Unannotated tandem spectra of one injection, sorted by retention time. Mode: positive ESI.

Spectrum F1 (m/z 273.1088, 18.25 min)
abundant [over 20%]: 273.1068 215.0894 155.1452 144.0843 115.0362 104.0696 101.9735 84.9597
less abundant [5 to 20%]: 256.9294 256.2655
low abundance [up to 5%]: 184.0988 155.1089 115.0867 88.0995

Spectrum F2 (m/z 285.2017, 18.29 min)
abundant [over 20%]: 285.2015 226.2170 86.0607 71.0854
less abundant [5 to 20%]: 227.2170 179.9363 143.0506 134.0585 116.0687 115.9655 80.0479 70.0375
low abundance [up to 5%]: 268.2625 68.9921

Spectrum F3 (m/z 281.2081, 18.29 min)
abundant [over 20%]: 194.1123 152.0694 133.0833 121.1000 116.0664 90.0611 89.0574 80.9464 71.0466 69.0684
less abundant [5 to 20%]: 189.2226 89.0990
low abundance [up to 5%]: 264.7462 90.1092

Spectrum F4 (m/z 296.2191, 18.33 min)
abundant [over 20%]: 296.2179 278.2122 269.1448 253.1759 216.8192 213.9376 186.2209 123.0782 80.9460 71.0475
less abundant [5 to 20%]: 225.2651 139.9610 118.9701 107.9636

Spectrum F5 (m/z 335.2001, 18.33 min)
abundant [over 20%]: 317.2986 305.1702 289.1493 289.1353 232.9076 214.0148 200.0645 165.0894 107.9768 82.9459 80.9470
less abundant [5 to 20%]: 279.8599 200.0790 134.8845

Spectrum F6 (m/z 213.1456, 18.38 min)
abundant [over 20%]: 132.9630 130.0835 117.0181 96.9605 84.9589 71.0842 71.0472
less abundant [5 to 20%]: 98.0966 86.0138
low abundance [up to 5%]: 141.0744 137.0316 133.0229 117.0577 96.9997

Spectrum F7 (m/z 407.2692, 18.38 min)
abundant [over 20%]: 407.2726 375.2480
less abundant [5 to 20%]: 377.1530 357.2000 343.2229 294.0681 270.8722 252.9068 210.9032 197.0755 195.0672 155.0714 121.0597 80.9469

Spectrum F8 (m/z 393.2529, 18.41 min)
abundant [over 20%]: 376.2487 363.1774 362.2493 362.2331 361.2336 359.2000 335.2145 252.2273 179.1067 137.0542 122.0561 90.9760 83.0151 60.0827

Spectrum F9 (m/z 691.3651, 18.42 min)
abundant [over 20%]: 691.3634
less abundant [5 to 20%]: 585.9411 571.4153 555.7718 555.3452 490.8654 360.9175 358.9968 354.8087 352.8961 176.9213 171.1327
low abundance [up to 5%]: 421.7354 359.0590

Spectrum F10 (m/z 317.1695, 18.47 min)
abundant [over 20%]: 277.0436 262.1112 261.1090 256.2638 214.9146 164.9270 122.0787 90.9747 88.0737 82.9454
less abundant [5 to 20%]: 277.1897 277.1659 259.0538 103.1251

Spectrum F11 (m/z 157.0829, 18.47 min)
abundant [over 20%]: 150.0277 81.0688 72.9849 72.9379
less abundant [5 to 20%]: 72.9607

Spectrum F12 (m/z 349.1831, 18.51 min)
abundant [over 20%]: 349.1824
less abundant [5 to 20%]: 195.0586 184.9865 149.0230 112.0725 107.0870
low abundance [up to 5%]: 338.1953 318.2026 293.1649 289.1149 239.1202 229.8615 123.0421 90.9740

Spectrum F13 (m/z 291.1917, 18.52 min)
abundant [over 20%]: 291.1903 232.0703 154.0561 151.0393 138.0589 125.0890 81.0531 70.0639
less abundant [5 to 20%]: 275.3328 231.9444 151.0895 112.0854 81.0889
low abundance [up to 5%]: 269.1954

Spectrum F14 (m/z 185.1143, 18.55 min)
abundant [over 20%]: 130.1570 99.9669 98.9634 96.9609 84.9592 74.0969
less abundant [5 to 20%]: 129.8721 123.0124 101.9626 97.9895
low abundance [up to 5%]: 175.1376 123.0320 101.0291 98.9998

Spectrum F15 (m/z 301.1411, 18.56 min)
abundant [over 20%]: 284.1396 212.2375 203.0734 121.0986 106.8928 97.0986 91.0524 90.9764 80.9468 71.0854
less abundant [5 to 20%]: 270.0551 245.2647 121.1200 88.0210

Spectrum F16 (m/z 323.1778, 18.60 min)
abundant [over 20%]: 323.1800 293.1697 263.2092 240.8299 89.0603 80.9479
less abundant [5 to 20%]: 305.1673 234.9653 209.1136 145.0203
low abundance [up to 5%]: 234.9914 220.8370 209.1764 163.0912

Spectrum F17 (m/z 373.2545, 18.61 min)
abundant [over 20%]: 373.2549 146.9122 124.9225 117.0561
less abundant [5 to 20%]: 344.2198 343.2190 316.3755 287.0328 247.1253 239.2347 229.9097 226.2186 222.9887 123.0432

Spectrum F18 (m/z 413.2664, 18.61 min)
abundant [over 20%]: 382.2672 275.1613 253.0875 220.9326 194.8450 189.0134 171.0042 112.0488 109.1020 90.9753 85.0638 82.9466 60.0541
less abundant [5 to 20%]: 301.3499

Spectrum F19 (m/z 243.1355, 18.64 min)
abundant [over 20%]: 243.1329 181.9200 150.0921 106.0847 97.0919
less abundant [5 to 20%]: 203.7964 203.2177 180.8729 97.1190
low abundance [up to 5%]: 213.7480 181.9574 106.1326

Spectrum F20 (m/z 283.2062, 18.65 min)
abundant [over 20%]: 251.1213 243.1364 225.9642 196.1049 148.1112 127.0732 123.0392 84.9585 81.0706 80.9462
less abundant [5 to 20%]: 280.2965 102.1090 81.1083 81.0900

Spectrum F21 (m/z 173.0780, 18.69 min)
abundant [over 20%]: 146.0821 96.9604 60.9572
less abundant [5 to 20%]: 154.1794 86.0961 67.0549
low abundance [up to 5%]: 86.1155 81.9318 62.9445

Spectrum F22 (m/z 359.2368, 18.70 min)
abundant [over 20%]: 359.2343 324.3596 256.2245 97.0292
less abundant [5 to 20%]: 345.1065 343.2183 300.2858 279.2146 263.2309 117.1005 96.0128 60.9726
low abundance [up to 5%]: 177.0895 97.0476

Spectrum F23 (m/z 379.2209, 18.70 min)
abundant [over 20%]: 379.2161 361.1579 309.1756 246.8595 181.0815 171.0601 147.9128 93.0286 90.9774
less abundant [5 to 20%]: 366.3296 303.1892 276.1882 240.2458 80.9463

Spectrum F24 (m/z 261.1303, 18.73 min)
abundant [over 20%]: 261.1302
less abundant [5 to 20%]: 172.9310 156.8880 146.9047
low abundance [up to 5%]: 245.1470 172.9532 162.0902 96.9157 84.9571 77.9971

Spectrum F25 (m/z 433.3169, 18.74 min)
abundant [over 20%]: 433.3159 232.9701
less abundant [5 to 20%]: 396.2758 319.1847 299.1973 286.1813 265.0707 262.1451 261.1452 239.0481 173.0767 163.0695 108.0444 92.9800

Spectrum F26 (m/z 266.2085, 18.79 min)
abundant [over 20%]: 237.1915 206.0604 190.9062 184.8755 179.0655 157.8895 84.0436
less abundant [5 to 20%]: 223.1515 222.0896 206.0918 163.9811 157.9388 83.0646 82.9426

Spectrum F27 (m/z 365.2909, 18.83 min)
abundant [over 20%]: 336.2198 335.2117 334.2046 321.1751 307.2707 262.2104 252.9093 220.1066 201.0572 157.0659 126.0516 123.0392 107.9645 64.9774

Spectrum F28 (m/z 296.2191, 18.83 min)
abundant [over 20%]: 281.0532 265.0167 250.1497 240.2643 237.1057 224.1446 184.8846 167.9958 166.0509 164.8799 90.9763 82.9427 81.0684
less abundant [5 to 20%]: 258.1380

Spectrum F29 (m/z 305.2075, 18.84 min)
abundant [over 20%]: 305.2090 223.1538 189.1598 120.0888 97.0047 86.0939 84.9611 64.9762
less abundant [5 to 20%]: 286.0595 223.1921 221.1077 212.8602 175.9583 97.0408

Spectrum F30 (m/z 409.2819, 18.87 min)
abundant [over 20%]: 409.2798 351.2781 293.1715 142.0249 69.0696
less abundant [5 to 20%]: 394.2224 365.1427 333.2064 249.1073 171.0061 163.0719 143.0290 85.0296 82.9431

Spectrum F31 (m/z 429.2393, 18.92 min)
abundant [over 20%]: 283.2763 226.9490 217.9356 158.9601 157.0925 90.9759
less abundant [5 to 20%]: 402.7345 378.2002 358.3080 351.1209 258.0670 166.1076 147.8566
low abundance [up to 5%]: 371.2463

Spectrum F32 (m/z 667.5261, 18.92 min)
abundant [over 20%]: 667.5233
less abundant [5 to 20%]: 660.8803 393.2274 317.1671 288.9205 226.9458 223.1290
low abundance [up to 5%]: 665.3140 520.1648 487.1030 475.0573 466.8815 350.8532 259.1448

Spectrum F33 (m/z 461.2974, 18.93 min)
abundant [over 20%]: 461.3040 393.3059 335.3032 126.0506 106.0383
less abundant [5 to 20%]: 415.1722 394.3069 359.2213 359.1795 293.0982 277.0751 276.8654 80.0231 64.9782

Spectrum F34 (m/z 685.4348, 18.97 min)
abundant [over 20%]: 685.4332
less abundant [5 to 20%]: 683.8732 669.8291 601.0612 530.7870 525.1550 502.7896 412.8355 382.7358 350.8856 299.3045 291.1334
low abundance [up to 5%]: 641.8806 267.9647

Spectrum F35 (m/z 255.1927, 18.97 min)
abundant [over 20%]: 255.1893 197.8923 197.1113 172.2039 153.9027 130.9890 102.0909 95.0841 89.0587
less abundant [5 to 20%]: 185.2245
low abundance [up to 5%]: 154.0023

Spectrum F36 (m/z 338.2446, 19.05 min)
abundant [over 20%]: 338.2445 296.2934
less abundant [5 to 20%]: 307.1810 266.1287 253.0994 186.2216 151.8234 135.0022 123.0384 84.9598 62.9813
low abundance [up to 5%]: 276.2155 192.9109 128.9105

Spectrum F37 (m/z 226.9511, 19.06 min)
abundant [over 20%]: 90.9775 62.0603
less abundant [5 to 20%]: 195.0976 184.1084 83.0841
low abundance [up to 5%]: 196.0970 83.1130 60.0838

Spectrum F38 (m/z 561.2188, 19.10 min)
abundant [over 20%]: 561.2186 127.0746
less abundant [5 to 20%]: 544.3261 476.1826 475.1822 233.0768
low abundance [up to 5%]: 517.2269 461.2717 421.2594 405.1809 329.2223 329.1690 288.9199 128.0792

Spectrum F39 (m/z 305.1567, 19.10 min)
abundant [over 20%]: 305.1581
less abundant [5 to 20%]: 238.9359 198.8287 176.9244 123.0393 73.0636
low abundance [up to 5%]: 247.1621 240.8879 232.0923 185.1224 149.0196 143.0863 110.0585 90.9748

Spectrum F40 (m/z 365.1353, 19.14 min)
abundant [over 20%]: 365.1351 307.2707 262.2131 229.0798 212.1591 184.8867 126.0508 84.9583 67.0533
less abundant [5 to 20%]: 329.2073 247.7907 243.0969 233.0682 111.1137

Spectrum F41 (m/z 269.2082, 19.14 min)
abundant [over 20%]: 269.2091 187.1122 123.0795 116.0525 100.9895 84.0794 83.0835
less abundant [5 to 20%]: 259.8714 145.0126 124.0618 98.9833 84.1127
low abundance [up to 5%]: 101.0153 97.1093

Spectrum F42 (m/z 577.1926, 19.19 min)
abundant [over 20%]: 577.1938
less abundant [5 to 20%]: 493.1181 372.9008 317.9026 317.0263 306.8924 288.9175 275.1924 268.1246 234.8760 227.2107 123.0463
low abundance [up to 5%]: 482.7278 407.2756

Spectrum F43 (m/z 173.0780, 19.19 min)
abundant [over 20%]: 160.1101 146.0837
less abundant [5 to 20%]: 146.1145 81.0690
low abundance [up to 5%]: 147.1635

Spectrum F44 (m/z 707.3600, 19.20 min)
abundant [over 20%]: 707.3611
less abundant [5 to 20%]: 681.0187 602.9896 573.8124 514.8094 439.0936 352.8967 327.1372 306.1578 269.8454 214.9283 166.0924 90.9761 89.0590

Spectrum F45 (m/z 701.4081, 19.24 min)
abundant [over 20%]: 701.4062 430.9109 226.9498 184.0731
less abundant [5 to 20%]: 634.9527 602.2227 562.2151 499.7939 448.0844 362.9241 333.1304 332.1743 317.9448 281.1656

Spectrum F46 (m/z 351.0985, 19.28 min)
abundant [over 20%]: 324.1180 307.1348 266.7303 265.1790 262.1478 209.1141 205.1508 196.0824 181.1682 148.0541 90.9745 80.9499 69.0337
less abundant [5 to 20%]: 334.0240

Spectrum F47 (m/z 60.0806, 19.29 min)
abundant [over 20%]: 60.0800
less abundant [5 to 20%]: 60.1053
low abundance [up to 5%]: 60.1154

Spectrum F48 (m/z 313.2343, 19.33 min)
abundant [over 20%]: 313.2339 91.0543
less abundant [5 to 20%]: 283.1157 254.2468 227.1463 223.0911 149.0215 92.0578 73.0637
low abundance [up to 5%]: 225.1124 158.8914 150.0228 110.0930 80.9460

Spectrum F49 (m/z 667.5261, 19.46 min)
abundant [over 20%]: 667.5251
low abundance [up to 5%]: 634.3430 600.7286 574.9925 557.2213 554.9243 553.2921 485.3398 480.8333 462.7446 431.5203 325.3983 163.9096 80.9465

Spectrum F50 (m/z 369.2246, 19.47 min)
abundant [over 20%]: 369.2223 311.3122 310.3305 310.3107 301.1414 283.2656
less abundant [5 to 20%]: 354.3297 287.2749 268.2632 179.1762 111.0417 97.0992 83.0842 80.9465

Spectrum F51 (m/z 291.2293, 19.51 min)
abundant [over 20%]: 291.2267 230.9609 208.8809 184.0719 160.1326 149.0222 119.0752 114.9464 90.9769
less abundant [5 to 20%]: 262.1221 248.2987 231.1443 149.0350 96.8609

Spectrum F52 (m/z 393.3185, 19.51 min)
abundant [over 20%]: 336.2981 335.2982 306.0923 290.2416 281.1667 261.0461 249.0183 247.0889 217.0547 177.9684 107.9657 95.0860
less abundant [5 to 20%]: 336.3357 304.2553

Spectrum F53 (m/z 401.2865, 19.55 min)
abundant [over 20%]: 401.2893
less abundant [5 to 20%]: 371.2078 285.0642 283.2626 261.0411 204.9771 138.0544
low abundance [up to 5%]: 371.2515 371.1346 323.2199 312.1606 217.0533 95.0472 90.9766

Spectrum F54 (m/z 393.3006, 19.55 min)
abundant [over 20%]: 393.2985 335.2993 319.2214 290.2453 277.1761 261.0403 126.0514 82.9416
less abundant [5 to 20%]: 361.2343 309.2511 302.2422 291.2481 210.1251 129.9886

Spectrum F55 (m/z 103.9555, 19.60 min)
abundant [over 20%]: 62.9818 60.0805

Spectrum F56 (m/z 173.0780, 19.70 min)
abundant [over 20%]: 147.0880 144.9789 143.0860 62.9261
less abundant [5 to 20%]: 77.0653

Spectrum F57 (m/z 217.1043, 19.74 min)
abundant [over 20%]: 217.1024 142.1566 107.0862 107.0709 90.9761 88.0747 80.9472
less abundant [5 to 20%]: 164.1192 143.0722 82.0672
low abundance [up to 5%]: 107.1213

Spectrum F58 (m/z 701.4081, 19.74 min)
abundant [over 20%]: 701.4062 184.0731
less abundant [5 to 20%]: 589.3083 430.9118 362.9231 353.2101 273.2365 226.9490 133.0864
low abundance [up to 5%]: 566.3171 507.2413 431.2735 363.9215 311.2174

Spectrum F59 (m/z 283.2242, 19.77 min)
abundant [over 20%]: 283.2228 240.0634 215.8884 141.0690 64.9760
less abundant [5 to 20%]: 247.0523 171.0240 166.8715 124.1196 116.9531 90.9735 83.0829 80.9488
low abundance [up to 5%]: 198.1111

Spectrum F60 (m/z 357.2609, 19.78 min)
abundant [over 20%]: 357.2578
less abundant [5 to 20%]: 327.2305 268.2986 139.0031 103.0098 100.0945 95.0828 90.9758 88.0738 80.0222 70.0649
low abundance [up to 5%]: 286.0889 220.9301 83.0096

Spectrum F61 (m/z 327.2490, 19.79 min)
abundant [over 20%]: 327.2481
less abundant [5 to 20%]: 195.0088 110.1031 99.0821 86.1050
low abundance [up to 5%]: 322.7764 318.1947 295.2984 294.8621 289.1555 195.0414 161.9621 99.1092 98.9833

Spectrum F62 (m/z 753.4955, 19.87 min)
abundant [over 20%]: 753.4957
low abundance [up to 5%]: 733.0867 685.4239 675.7888 658.1602 584.3614 572.8101 552.8422 485.1951 416.8694 409.2549 409.1978 337.2662 249.1432

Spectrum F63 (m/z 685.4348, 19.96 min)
abundant [over 20%]: 685.4346
low abundance [up to 5%]: 652.8689 626.9514 620.3618 550.0883 534.9887 483.1722 470.8117 441.2621 288.9142 283.1769 220.0883 207.0957 184.0710

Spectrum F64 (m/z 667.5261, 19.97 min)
abundant [over 20%]: 667.5241
low abundance [up to 5%]: 637.4683 637.3483 521.2463 379.1081 341.3018 317.1713 311.1245 261.9406 176.9204 159.1181 109.1009 83.0833 71.0838

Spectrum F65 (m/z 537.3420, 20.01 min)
abundant [over 20%]: 537.3361
less abundant [5 to 20%]: 519.4919 494.2979 440.2674 369.2337 365.2227 177.1104 89.0575
low abundance [up to 5%]: 377.3232 307.1470 274.2453 153.0886 141.1661 71.0842

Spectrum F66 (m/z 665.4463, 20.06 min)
abundant [over 20%]: 665.4446
less abundant [5 to 20%]: 599.2601 171.0652
low abundance [up to 5%]: 609.3933 600.2599 555.5355 495.2372 447.0961 395.2631 275.2325 259.1631 232.1324 207.1109 177.1107

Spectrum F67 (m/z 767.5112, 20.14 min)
abundant [over 20%]: 767.5101
low abundance [up to 5%]: 724.4176 627.5344 573.0458 564.0413 528.2976 495.8465 493.2738 461.0650 439.2755 418.8681 362.9229 184.0718 157.1225

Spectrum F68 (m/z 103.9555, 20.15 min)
abundant [over 20%]: 60.0803
less abundant [5 to 20%]: 74.9243 67.0398

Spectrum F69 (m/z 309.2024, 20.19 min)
abundant [over 20%]: 309.2021 222.1544 221.1492 184.8870 142.9366 60.0807
less abundant [5 to 20%]: 118.0446 112.0452
low abundance [up to 5%]: 249.9772 222.1975 221.2120 197.9544 118.0763 90.9824

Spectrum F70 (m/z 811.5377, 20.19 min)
abundant [over 20%]: 811.5369
low abundance [up to 5%]: 686.4625 611.6353 609.9615 565.3355 519.3230 404.1955 323.9134 226.9501 221.9198 200.9473 184.0722 146.9770 109.9096

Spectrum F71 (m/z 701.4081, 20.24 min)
abundant [over 20%]: 701.4082 636.4357 635.4318
less abundant [5 to 20%]: 226.9515 184.0721 89.0580
low abundance [up to 5%]: 684.7098 542.2753 511.8277 362.9298 360.8998 231.0483 178.1166 177.1080

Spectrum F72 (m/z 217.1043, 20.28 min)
abundant [over 20%]: 175.9930 143.0759 113.0649 106.0897 88.0749 80.9470
less abundant [5 to 20%]: 113.0944 88.0988 67.0994

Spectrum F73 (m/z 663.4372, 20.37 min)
abundant [over 20%]: 663.4294
less abundant [5 to 20%]: 608.3918 607.3898 551.3285 495.2607
low abundance [up to 5%]: 609.3993 552.3300 512.7736 505.8243 505.3141 391.3228 333.2023 265.1295 60.0811

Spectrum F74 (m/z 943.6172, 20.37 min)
abundant [over 20%]: 943.6145
less abundant [5 to 20%]: 283.2198 226.9516
low abundance [up to 5%]: 859.5709 850.2471 810.0945 808.5689 787.5587 685.4410 672.6191 659.1396 548.0867 533.3260 345.1268

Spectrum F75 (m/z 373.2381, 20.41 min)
abundant [over 20%]: 364.9304 343.1327 329.1519 312.1557 258.1427 238.9242 238.9071 137.1238 127.0746 90.9760 85.9964 73.0456 60.0805
less abundant [5 to 20%]: 254.2434

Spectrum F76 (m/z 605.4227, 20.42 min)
abundant [over 20%]: 605.4245 571.3564
less abundant [5 to 20%]: 571.8607 90.9751
low abundance [up to 5%]: 572.3588 559.3586 482.9445 480.9656 438.2508 428.9264 421.2674 411.1223 305.2420 165.9134

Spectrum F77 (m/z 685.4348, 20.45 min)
abundant [over 20%]: 685.4341
low abundance [up to 5%]: 671.4900 622.3114 527.8294 461.2828 431.0882 422.9065 369.2581 353.0984 271.1497 133.0861 115.0733 90.9745 74.0582

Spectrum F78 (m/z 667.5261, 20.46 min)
abundant [over 20%]: 667.5264
less abundant [5 to 20%]: 593.3657
low abundance [up to 5%]: 638.3942 594.3945 506.4557 505.3107 465.2168 447.8392 423.2998 417.7701 371.8566 235.8417 80.9470 73.0635

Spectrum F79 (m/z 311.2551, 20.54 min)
abundant [over 20%]: 311.2527 90.9752
less abundant [5 to 20%]: 258.8375 146.9107 127.0032 123.1175 109.0619 91.0502 85.9970 85.0615 71.0864
low abundance [up to 5%]: 215.2699 128.9303 84.9577

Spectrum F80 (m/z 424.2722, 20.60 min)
abundant [over 20%]: 424.2726
less abundant [5 to 20%]: 393.2592 389.2590 357.1445 324.3234 301.1470 271.2215 267.1118 223.9519 189.0135 142.9381 95.0846 90.9756 80.9478

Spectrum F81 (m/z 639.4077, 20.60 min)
abundant [over 20%]: 639.4066
less abundant [5 to 20%]: 617.7045 614.1957 573.4362 571.8551 505.0365 288.9195 282.9489 249.1111 232.7716 210.1146 196.0479 141.0143 87.0435

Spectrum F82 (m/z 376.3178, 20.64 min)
abundant [over 20%]: 376.3190
less abundant [5 to 20%]: 305.1015 274.9886 253.1083 170.0160 164.9277 148.9060 126.0867 105.0328 90.9765
low abundance [up to 5%]: 279.1281 232.0714 184.8839 156.1363

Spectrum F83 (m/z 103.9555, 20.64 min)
abundant [over 20%]: 60.0806
less abundant [5 to 20%]: 78.0345
low abundance [up to 5%]: 93.9109 87.8938

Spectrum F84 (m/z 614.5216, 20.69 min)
abundant [over 20%]: 614.5200
less abundant [5 to 20%]: 133.0852 93.9444
low abundance [up to 5%]: 479.1013 427.3111 421.1495 393.7666 342.9337 317.1340 282.2501 281.2463 277.1349 124.1101 111.1159

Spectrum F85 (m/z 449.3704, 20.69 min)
abundant [over 20%]: 449.3698 392.3701 391.3625 346.3091 126.0521 90.9746
less abundant [5 to 20%]: 363.2826 324.3296 198.9739 158.9648 148.9079 127.1473 97.0634 85.0262

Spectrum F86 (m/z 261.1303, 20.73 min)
abundant [over 20%]: 261.1309
less abundant [5 to 20%]: 64.9770
low abundance [up to 5%]: 138.1354 124.9129 65.0211 65.0146 64.9933

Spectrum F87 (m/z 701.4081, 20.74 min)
abundant [over 20%]: 701.4086
less abundant [5 to 20%]: 683.1137 430.9135 227.9557
low abundance [up to 5%]: 568.1985 567.4611 499.8677 432.9160 394.8800 362.9256 226.9511 184.0708 133.0865 131.0658

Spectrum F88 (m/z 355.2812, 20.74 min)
abundant [over 20%]: 355.2812
less abundant [5 to 20%]: 291.2246 116.0529 90.9747
low abundance [up to 5%]: 319.1990 297.1790 282.1542 277.1313 249.1102 220.9304 201.0188 175.1503 139.9935 60.0249

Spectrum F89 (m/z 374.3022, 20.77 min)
abundant [over 20%]: 374.3029
less abundant [5 to 20%]: 90.9782
low abundance [up to 5%]: 346.3446 343.2274 284.9762 277.1727 217.0793 214.2185 208.8789 150.0138

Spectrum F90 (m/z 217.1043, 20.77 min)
abundant [over 20%]: 217.1046 95.0846
less abundant [5 to 20%]: 199.0592 107.0842 62.9821
low abundance [up to 5%]: 193.9838

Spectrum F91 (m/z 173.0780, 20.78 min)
abundant [over 20%]: 147.0896
less abundant [5 to 20%]: 160.0977 147.1466 147.1297 92.9021 63.0777

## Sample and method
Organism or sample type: Homo sapiens
MS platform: 6540 Q-TOF LC/MS
Time: 16 h
Treatment: anti-CD3/CD28 antibodies
Material: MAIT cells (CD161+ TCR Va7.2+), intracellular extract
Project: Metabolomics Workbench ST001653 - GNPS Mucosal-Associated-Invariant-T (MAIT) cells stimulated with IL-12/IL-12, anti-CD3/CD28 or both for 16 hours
